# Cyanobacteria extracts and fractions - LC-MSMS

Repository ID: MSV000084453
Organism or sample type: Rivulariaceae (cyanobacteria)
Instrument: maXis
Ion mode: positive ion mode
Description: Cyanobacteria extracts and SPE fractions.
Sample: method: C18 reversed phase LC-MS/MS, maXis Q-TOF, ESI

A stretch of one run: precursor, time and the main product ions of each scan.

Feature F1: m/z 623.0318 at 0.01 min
BEGIN PEAKS
1) [393.9635,19]
2) [413.9702,11]
3) [415.9660,12]
4) [455.9832,15]
5) [475.9899,18]
6) [477.9854,30]
7) [540.0041,85]
8) [541.0060,11]
9) [558.0152,28]
10) [623.0321,100]
END PEAKS

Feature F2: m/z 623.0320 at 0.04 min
BEGIN PEAKS
1) [331.9431,9]
2) [393.9627,18]
3) [413.9687,10]
4) [415.9658,12]
5) [455.9826,15]
6) [475.9900,19]
7) [477.9858,30]
8) [540.0038,78]
9) [558.0153,27]
10) [623.0317,100]
END PEAKS

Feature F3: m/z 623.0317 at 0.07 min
BEGIN PEAKS
1) [331.9421,11]
2) [393.9627,17]
3) [413.9696,12]
4) [415.9661,13]
5) [455.9817,15]
6) [475.9901,19]
7) [477.9847,30]
8) [540.0037,85]
9) [558.0145,27]
10) [623.0318,100]
END PEAKS

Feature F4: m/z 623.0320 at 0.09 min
BEGIN PEAKS
1) [331.9426,11]
2) [393.9620,19]
3) [413.9695,12]
4) [415.9668,10]
5) [455.9824,16]
6) [475.9894,19]
7) [477.9849,30]
8) [540.0035,79]
9) [558.0148,28]
10) [623.0319,100]
END PEAKS

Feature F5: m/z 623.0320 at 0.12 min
BEGIN PEAKS
1) [393.9635,17]
2) [413.9709,11]
3) [415.9648,9]
4) [455.9814,14]
5) [475.9890,17]
6) [477.9849,32]
7) [540.0039,80]
8) [541.0093,8]
9) [558.0154,27]
10) [623.0322,100]
END PEAKS

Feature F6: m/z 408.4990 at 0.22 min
BEGIN PEAKS
1) [90.9439,100]
2) [158.9403,66]
3) [204.9385,91]
4) [205.9406,13]
5) [206.9370,15]
6) [214.8962,11]
7) [226.9347,23]
8) [250.9213,16]
9) [272.9286,38]
10) [294.9111,10]
END PEAKS

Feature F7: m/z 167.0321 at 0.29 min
BEGIN PEAKS
1) [73.0099,10]
2) [74.9906,10]
3) [84.9250,16]
4) [114.9729,14]
5) [122.9670,13]
6) [132.9865,61]
7) [133.9879,10]
8) [149.0198,10]
9) [150.9990,100]
10) [151.9995,20]
END PEAKS

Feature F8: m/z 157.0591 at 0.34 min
BEGIN PEAKS
1) [63.9596,26]
2) [72.9002,6]
3) [78.9858,100]
4) [85.9695,7]
5) [90.9147,5]
6) [94.9762,20]
7) [103.9828,13]
8) [114.9244,11]
9) [132.9360,10]
10) [150.9499,5]
END PEAKS

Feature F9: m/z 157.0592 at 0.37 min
BEGIN PEAKS
1) [60.9723,9]
2) [63.9596,20]
3) [78.9862,100]
4) [79.9890,6]
5) [80.9838,4]
6) [85.9688,5]
7) [94.9759,15]
8) [103.9837,6]
9) [115.9757,5]
10) [124.9836,7]
END PEAKS

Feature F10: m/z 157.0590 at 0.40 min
BEGIN PEAKS
1) [62.9528,3]
2) [63.9593,23]
3) [67.9554,3]
4) [72.9002,14]
5) [76.9634,4]
6) [78.9861,100]
7) [80.9813,5]
8) [85.9689,6]
9) [94.9760,21]
10) [115.9769,10]
END PEAKS

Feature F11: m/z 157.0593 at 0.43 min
BEGIN PEAKS
1) [62.9517,4]
2) [63.9599,27]
3) [72.9007,5]
4) [78.9862,100]
5) [79.9877,6]
6) [85.9694,3]
7) [94.9764,23]
8) [103.9820,12]
9) [115.9766,10]
10) [124.9818,6]
END PEAKS

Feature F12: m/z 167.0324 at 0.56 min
BEGIN PEAKS
1) [73.0089,6]
2) [74.9881,6]
3) [84.9258,32]
4) [110.9885,6]
5) [132.9858,69]
6) [133.9855,9]
7) [149.0188,9]
8) [150.9980,100]
9) [151.9994,18]
10) [167.0294,6]
END PEAKS

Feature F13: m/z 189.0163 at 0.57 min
BEGIN PEAKS
1) [73.0109,7]
2) [74.9906,5]
3) [132.9866,52]
4) [133.9874,7]
5) [149.0200,24]
6) [150.9991,91]
7) [151.9989,8]
8) [167.0310,13]
9) [169.0115,100]
10) [170.0116,10]
END PEAKS

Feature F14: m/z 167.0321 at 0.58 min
BEGIN PEAKS
1) [73.0103,12]
2) [74.9903,9]
3) [84.9248,15]
4) [114.9743,8]
5) [132.9863,55]
6) [133.9866,8]
7) [149.0189,8]
8) [150.9990,100]
9) [151.9986,11]
10) [152.9968,7]
END PEAKS

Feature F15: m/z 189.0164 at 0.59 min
BEGIN PEAKS
1) [114.9231,5]
2) [114.9737,5]
3) [132.9861,44]
4) [149.0199,18]
5) [150.9991,77]
6) [151.9993,8]
7) [167.0321,17]
8) [169.0117,100]
9) [170.0133,12]
10) [171.0116,6]
END PEAKS

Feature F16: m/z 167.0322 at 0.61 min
BEGIN PEAKS
1) [74.9902,12]
2) [84.9253,40]
3) [114.9736,9]
4) [124.9813,10]
5) [132.9855,50]
6) [149.0183,8]
7) [150.9460,8]
8) [150.9988,100]
9) [151.9996,17]
10) [167.0320,11]
END PEAKS

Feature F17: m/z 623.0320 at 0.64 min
BEGIN PEAKS
1) [331.9439,11]
2) [393.9642,19]
3) [413.9704,11]
4) [415.9659,12]
5) [455.9832,16]
6) [475.9890,18]
7) [477.9848,33]
8) [540.0038,82]
9) [558.0159,26]
10) [623.0319,100]
END PEAKS

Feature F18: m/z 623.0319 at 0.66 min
BEGIN PEAKS
1) [331.9441,10]
2) [393.9631,20]
3) [413.9711,12]
4) [415.9658,11]
5) [455.9824,16]
6) [475.9886,18]
7) [477.9859,31]
8) [540.0040,85]
9) [558.0160,27]
10) [623.0322,100]
END PEAKS

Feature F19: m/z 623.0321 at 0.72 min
BEGIN PEAKS
1) [331.9431,10]
2) [393.9638,19]
3) [413.9713,13]
4) [415.9640,12]
5) [455.9827,19]
6) [475.9893,20]
7) [477.9857,33]
8) [540.0046,88]
9) [558.0149,31]
10) [623.0321,100]
END PEAKS

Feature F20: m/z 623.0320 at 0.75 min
BEGIN PEAKS
1) [393.9636,21]
2) [413.9705,12]
3) [415.9658,12]
4) [455.9816,16]
5) [475.9884,18]
6) [477.9844,32]
7) [540.0038,87]
8) [541.0061,11]
9) [558.0142,29]
10) [623.0316,100]
END PEAKS

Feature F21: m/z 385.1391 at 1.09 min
BEGIN PEAKS
1) [136.9477,100]
2) [152.9199,16]
3) [154.9607,67]
4) [172.9728,35]
5) [188.9424,24]
6) [214.9707,20]
7) [230.9418,23]
8) [248.9521,20]
9) [326.9764,14]
10) [385.1383,28]
END PEAKS

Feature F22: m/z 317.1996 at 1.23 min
BEGIN PEAKS
1) [84.9256,31]
2) [134.9505,4]
3) [145.0745,3]
4) [152.9646,3]
5) [161.0709,3]
6) [162.9497,100]
7) [180.9625,82]
8) [198.9744,26]
9) [240.9707,9]
10) [315.1654,3]
END PEAKS

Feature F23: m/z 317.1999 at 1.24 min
BEGIN PEAKS
1) [84.9254,38]
2) [102.9395,4]
3) [133.0745,6]
4) [152.9663,3]
5) [161.0726,4]
6) [162.9499,100]
7) [163.9526,5]
8) [180.9625,89]
9) [198.9758,28]
10) [240.9714,8]
END PEAKS

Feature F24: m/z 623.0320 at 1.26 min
BEGIN PEAKS
1) [331.9421,11]
2) [393.9625,19]
3) [413.9721,10]
4) [415.9649,10]
5) [455.9817,17]
6) [475.9888,18]
7) [477.9851,32]
8) [540.0040,84]
9) [558.0141,29]
10) [623.0322,100]
END PEAKS

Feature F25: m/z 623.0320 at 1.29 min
BEGIN PEAKS
1) [393.9621,17]
2) [413.9703,12]
3) [415.9651,12]
4) [455.9825,15]
5) [475.9882,17]
6) [477.9853,32]
7) [540.0038,77]
8) [541.0059,10]
9) [558.0151,27]
10) [623.0320,100]
END PEAKS

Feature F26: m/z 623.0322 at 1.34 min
BEGIN PEAKS
1) [331.9443,10]
2) [393.9631,18]
3) [413.9713,12]
4) [415.9659,11]
5) [455.9829,19]
6) [475.9893,20]
7) [477.9849,35]
8) [540.0041,88]
9) [558.0144,28]
10) [623.0317,100]
END PEAKS

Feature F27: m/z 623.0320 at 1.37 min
BEGIN PEAKS
1) [393.9634,19]
2) [413.9711,11]
3) [415.9645,11]
4) [455.9821,16]
5) [475.9889,18]
6) [477.9843,31]
7) [540.0041,77]
8) [541.0062,10]
9) [558.0147,25]
10) [623.0316,100]
END PEAKS

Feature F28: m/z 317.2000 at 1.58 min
BEGIN PEAKS
1) [84.9259,28]
2) [102.9394,2]
3) [105.0386,3]
4) [134.9515,2]
5) [145.0732,3]
6) [161.0724,3]
7) [162.9500,100]
8) [180.9628,60]
9) [198.9747,19]
10) [240.9709,5]
END PEAKS

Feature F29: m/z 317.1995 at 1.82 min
BEGIN PEAKS
1) [84.9255,32]
2) [105.0374,4]
3) [107.0545,3]
4) [119.0559,4]
5) [133.0752,4]
6) [162.9498,100]
7) [180.9622,74]
8) [198.9748,22]
9) [240.9714,7]
10) [241.0597,4]
END PEAKS

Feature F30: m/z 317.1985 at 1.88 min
BEGIN PEAKS
1) [84.9252,39]
2) [102.9375,4]
3) [133.0732,4]
4) [145.0754,3]
5) [152.9672,3]
6) [162.9499,100]
7) [178.9435,3]
8) [180.9621,84]
9) [198.9748,21]
10) [240.9701,7]
END PEAKS
